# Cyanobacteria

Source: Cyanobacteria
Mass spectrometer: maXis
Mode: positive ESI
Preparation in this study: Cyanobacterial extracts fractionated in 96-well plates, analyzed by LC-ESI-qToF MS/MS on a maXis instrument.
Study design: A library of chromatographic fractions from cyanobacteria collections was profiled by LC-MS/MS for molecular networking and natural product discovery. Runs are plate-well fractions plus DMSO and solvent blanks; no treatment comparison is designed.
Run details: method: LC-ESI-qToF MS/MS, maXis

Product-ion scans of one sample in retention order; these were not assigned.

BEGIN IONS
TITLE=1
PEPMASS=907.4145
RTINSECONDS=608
116.0521 25
158.9682 5
172.1142 100
173.1134 16
218.1290 5
226.9527 8
228.9532 5
265.1687 6
287.2759 6
299.9921 7
327.0528 5
362.9292 6
439.1323 10
441.1339 11
442.1496 7
458.0329 5
484.1859 6
484.4574 5
485.1210 93
486.1215 29
487.1165 62
488.1220 21
489.1191 21
508.1043 6
569.2477 7
608.8860 5
625.1649 5
634.8884 6
701.3747 5
746.2815 5
770.8424 5
771.4946 5
779.2974 7
841.6488 5
844.2200 5
863.6382 5
END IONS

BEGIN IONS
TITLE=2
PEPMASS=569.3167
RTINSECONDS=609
137.1334 12
158.9617 7
173.1500 9
185.1432 13
220.9332 11
226.9510 17
227.9575 9
230.1593 9
231.2052 9
291.1749 10
293.2740 10
294.9410 9
362.9242 7
382.2047 10
398.1963 9
423.2606 11
453.3088 9
477.2306 10
495.2914 7
510.2001 8
523.2119 16
531.3187 9
538.2322 100
539.2350 49
540.2317 17
541.2435 8
551.4121 9
554.2221 8
556.3325 11
565.2823 13
566.2698 24
566.4185 12
566.5795 9
566.6222 9
567.4073 20
567.5605 9
END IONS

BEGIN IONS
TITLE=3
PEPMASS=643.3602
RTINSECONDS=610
130.0422 42
172.1220 43
197.1294 38
208.9479 44
214.1669 50
221.1370 37
226.9558 74
248.1481 37
270.9748 36
293.2361 38
294.9391 50
318.2122 36
321.1621 33
339.1949 43
355.2138 34
371.1448 39
389.2318 41
416.9333 49
440.7565 42
443.8663 36
485.2104 39
506.2390 52
514.2364 33
537.4274 39
548.2590 42
557.2520 47
585.2681 34
592.8017 37
610.4681 40
615.2267 33
631.9346 34
637.7362 38
638.8927 43
640.4059 34
640.4576 35
641.4394 100
END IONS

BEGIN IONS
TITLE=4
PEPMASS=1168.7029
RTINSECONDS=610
226.9513 3
315.7108 3
344.0688 3
373.1924 3
397.0765 3
418.8536 3
424.0915 3
430.9139 4
546.2803 3
547.2663 19
548.2712 10
549.2870 3
569.2532 4
570.2535 3
585.2330 2
591.7943 2
597.6523 3
598.2314 3
608.7623 3
614.3927 2
616.6739 3
618.8107 3
620.9513 3
621.3045 100
622.3089 44
623.3033 17
624.3318 4
625.3070 3
643.2743 5
643.4079 3
659.2545 3
660.1439 2
701.4263 3
845.8270 3
1047.3568 3
1102.3427 3
END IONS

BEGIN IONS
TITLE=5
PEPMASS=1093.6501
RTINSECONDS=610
90.9793 5
171.0063 7
226.9520 10
229.1938 5
273.1315 5
289.1675 5
297.1169 6
389.1493 5
411.9702 6
413.2800 6
435.3000 5
445.1881 6
477.1212 5
490.2340 6
492.2543 6
536.6064 6
547.2668 85
547.3553 5
548.2714 30
549.2696 10
550.2855 8
561.2996 7
604.8110 6
621.3049 100
622.0676 5
622.3074 43
623.3024 23
641.1937 7
644.2839 6
669.4366 5
674.5441 5
692.8611 5
747.6727 5
935.7698 6
1024.5277 6
1050.0121 6
END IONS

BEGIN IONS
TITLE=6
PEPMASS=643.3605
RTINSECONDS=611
184.0319 64
184.0589 63
200.1057 67
247.1307 56
249.1496 59
255.1857 68
258.0902 56
271.2342 64
290.1774 58
291.1920 71
299.1999 73
305.1676 100
369.8825 64
376.8698 58
405.2086 67
422.2377 63
430.2787 59
441.8652 59
468.3683 68
480.7282 55
496.3125 67
501.3531 73
515.2487 77
519.1819 55
527.2028 75
528.2156 59
539.2107 56
543.2527 59
567.2905 71
576.4232 59
610.6111 58
623.3997 68
639.3987 70
640.4035 62
640.4434 70
641.6132 60
END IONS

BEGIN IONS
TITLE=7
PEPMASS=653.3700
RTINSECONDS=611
161.8671 15
283.2625 18
286.1403 24
379.9088 21
381.3105 16
413.2605 15
421.2364 23
451.2012 17
460.2232 20
465.2346 46
480.2390 22
486.2330 20
503.2404 42
515.2547 18
521.8563 16
531.2440 28
535.2700 33
536.2706 25
558.3857 16
559.0914 15
559.2681 82
559.3550 17
560.2667 88
561.2819 29
562.2251 15
576.2608 15
579.2572 51
580.2618 40
587.2638 21
587.3447 17
612.4468 15
633.3063 58
634.3028 26
638.4512 15
649.4253 17
651.3164 100
END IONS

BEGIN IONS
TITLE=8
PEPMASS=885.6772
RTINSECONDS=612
167.9520 3
189.0194 4
221.1463 3
226.9488 5
242.9685 4
295.2029 3
301.1435 7
302.1556 6
348.1718 3
413.2667 30
414.2684 13
426.4439 5
445.1763 4
489.7811 4
491.3340 8
494.5634 100
495.2992 91
495.5683 49
496.2991 24
496.3701 5
496.5751 8
497.3059 5
505.2598 4
513.2720 4
521.2576 4
531.2449 7
548.2487 5
549.2583 7
551.2510 5
558.2682 4
559.2514 5
591.2599 8
608.2605 5
609.2740 17
610.2650 7
840.4773 5
END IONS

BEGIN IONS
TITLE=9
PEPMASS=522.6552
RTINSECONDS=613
184.8844 35
186.9002 38
215.1100 36
216.9352 55
220.9312 51
260.0774 36
269.8702 35
270.2464 42
270.3157 90
271.3271 44
281.1374 47
287.1490 50
289.2098 38
320.8718 100
341.9576 49
360.3242 36
371.1827 44
388.8516 47
413.2797 39
414.2583 42
445.2915 35
451.3723 60
454.1671 46
456.3242 44
467.7244 39
471.0876 36
478.3376 34
481.3675 35
488.8455 40
503.1302 50
519.8100 38
520.5844 69
END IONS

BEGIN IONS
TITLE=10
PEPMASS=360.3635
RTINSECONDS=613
139.1409 37
158.9640 66
167.0769 31
184.8408 26
192.8730 24
198.0846 34
224.9248 26
226.9502 100
275.1596 28
276.2932 26
289.9176 27
298.3067 26
358.2418 36
END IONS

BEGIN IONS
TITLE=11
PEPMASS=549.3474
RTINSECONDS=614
433.2036 6
434.2449 6
435.2557 12
436.2578 6
447.2191 14
448.2238 7
449.2260 2
460.2574 5
461.2321 8
462.2415 4
473.1976 8
474.2043 3
475.2142 10
476.2225 10
477.2271 5
487.2446 4
488.2255 5
489.2261 6
489.2591 5
490.2255 4
491.2461 2
504.2506 9
506.2589 3
515.2457 4
516.2487 6
517.2559 9
518.2640 3
519.2744 4
520.2523 6
521.2908 18
522.2907 5
523.2971 2
532.2454 2
533.2558 2
534.2640 4
547.2709 100
END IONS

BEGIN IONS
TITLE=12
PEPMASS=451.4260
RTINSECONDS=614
207.9744 28
223.2766 31
226.9524 23
231.1269 21
261.0243 24
269.0071 25
269.1997 24
286.2451 22
306.1736 22
312.8258 22
331.2851 28
338.3414 23
340.3368 28
349.8714 25
350.8176 21
371.1702 24
383.2994 29
395.3436 24
413.2687 100
413.3329 48
414.2651 18
415.3432 24
422.2996 28
431.1714 32
431.3698 22
449.2737 36
449.3901 24
END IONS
